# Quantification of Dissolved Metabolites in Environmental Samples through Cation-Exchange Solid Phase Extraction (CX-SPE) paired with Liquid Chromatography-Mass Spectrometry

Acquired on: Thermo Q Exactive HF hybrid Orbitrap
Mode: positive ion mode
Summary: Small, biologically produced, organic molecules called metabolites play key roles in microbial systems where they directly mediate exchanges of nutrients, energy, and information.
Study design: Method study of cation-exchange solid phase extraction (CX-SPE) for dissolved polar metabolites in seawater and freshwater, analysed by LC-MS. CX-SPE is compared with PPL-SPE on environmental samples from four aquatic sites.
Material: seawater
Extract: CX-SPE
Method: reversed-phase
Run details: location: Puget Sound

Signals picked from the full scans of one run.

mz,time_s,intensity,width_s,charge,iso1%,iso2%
130.087,57,4.2e6,2,1,6,-
108.081,57,9.1e5,6,-,-,-
138.055,58,7.1e5,2,-,-,-
123.056,58,6.1e5,2,-,-,-
138.092,58,3.5e6,2,1,7,-
225.033,58,1.2e6,2,1,7,-
90.526,58,1.3e6,276,-,-,-
182.985,58,1.2e6,424,-,-,-
158.118,58,9.5e5,2,1,9,-
203.139,59,7.8e5,4,1,10,-
125.987,59,5.9e6,26,1,3,-
113.964,59,3.1e6,231,-,-,-
143.997,59,3.4e6,26,-,-,-
176.554,59,1.4e6,26,2,19,-
182.081,59,1.1e6,2,1,12,-
151.035,59,5.4e5,70,-,-,-
180.102,59,1.8e6,3,1,9,-
116.002,59,5.5e5,294,-,-,-
156.139,60,1.4e6,2,1,11,-
110.061,60,1.9e6,2,1,6,-
124.076,60,1.0e6,2,-,-,-
323.001,61,4.7e6,4,1,12,4
299.985,61,6.2e5,5,1,12,-
106.066,61,5.3e5,2,-,-,-
364.028,61,2.8e6,4,1,15,5
341.012,61,1.7e6,4,1,13,5
338.974,61,1.1e6,4,1,12,7
500.995,61,1.0e6,4,1,17,10
317.996,61,5.5e5,4,1,10,-
121.040,62,4.9e6,2,1,6,-
139.050,62,3.0e6,2,1,6,-
101.060,62,9.3e5,4,-,-,-
144.102,62,4.7e5,3,-,-,-
273.090,63,1.3e6,2,1,10,-
152.071,64,1.8e6,2,-,-,-
195.123,64,1.1e7,2,1,7,1
217.105,64,5.3e6,3,1,8,-
240.181,64,4.6e6,2,1,9,-
212.150,64,8.6e5,2,-,-,-
137.046,65,1.5e6,1,-,-,-
